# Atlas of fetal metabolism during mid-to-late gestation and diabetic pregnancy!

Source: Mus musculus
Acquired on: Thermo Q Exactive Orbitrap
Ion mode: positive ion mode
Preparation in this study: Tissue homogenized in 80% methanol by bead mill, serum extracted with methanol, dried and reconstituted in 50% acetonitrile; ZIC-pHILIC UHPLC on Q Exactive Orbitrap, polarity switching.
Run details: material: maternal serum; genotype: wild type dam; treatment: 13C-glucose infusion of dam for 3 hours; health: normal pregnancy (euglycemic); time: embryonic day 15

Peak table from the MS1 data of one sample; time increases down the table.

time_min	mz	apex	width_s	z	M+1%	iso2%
7.47	297.158	9.3e4	15	-	-	-
7.47	86.051	8.8e4	25	-	-	-
7.47	386.144	8.6e4	46	-	-	-
7.47	150.136	8.5e4	16	-	-	-
7.47	148.091	8.4e4	19	-	-	-
7.47	148.066	8.1e4	12	-	-	-
7.47	258.074	7.5e4	16	-	-	-
7.52	148.128	3.0e5	19	-	-	-
7.52	155.042	2.1e5	16	-	-	-
7.52	185.032	2.1e5	19	-	-	-
7.52	315.126	1.9e5	12	-	-	-
7.52	173.091	1.5e5	19	-	-	-
7.52	367.133	1.2e5	18	-	-	-
7.52	130.043	1.2e5	12	-	-	-
7.52	146.092	1.1e5	18	-	-	-
7.52	336.186	8.9e4	12	-	-	-
7.52	160.108	7.1e4	18	-	-	-
7.52	130.060	5.2e4	19	-	-	-
7.52	264.053	5.0e4	15	-	-	-
7.57	149.130	2.1e5	12	-	-	-
7.57	268.101	1.5e5	21	-	-	-
7.57	149.064	1.5e5	49	-	-	-
7.57	204.133	1.1e5	15	-	-	-
7.57	151.087	9.8e4	37	-	-	-
7.57	150.134	7.7e4	22	-	-	-
7.57	214.137	6.3e4	21	-	-	-
7.57	391.282	5.2e4	18	-	-	-
7.62	208.117	2.6e5	24	-	-	-
7.62	363.149	2.5e5	12	-	-	-
7.62	171.076	2.1e5	34	-	-	-
7.62	143.118	2.0e5	21	-	-	-
7.62	161.128	9.6e4	18	-	-	-
7.62	295.112	9.2e4	12	-	-	-
7.62	135.101	5.2e4	128	-	-	-
7.67	463.096	1.1e5	12	-	-	-
7.67	189.086	1.0e5	30	-	-	-
7.67	326.107	9.9e4	18	-	-	-
7.67	212.012	8.1e4	27	-	-	-
7.67	345.059	8.0e4	12	-	-	-
7.67	212.084	7.9e4	34	-	-	-
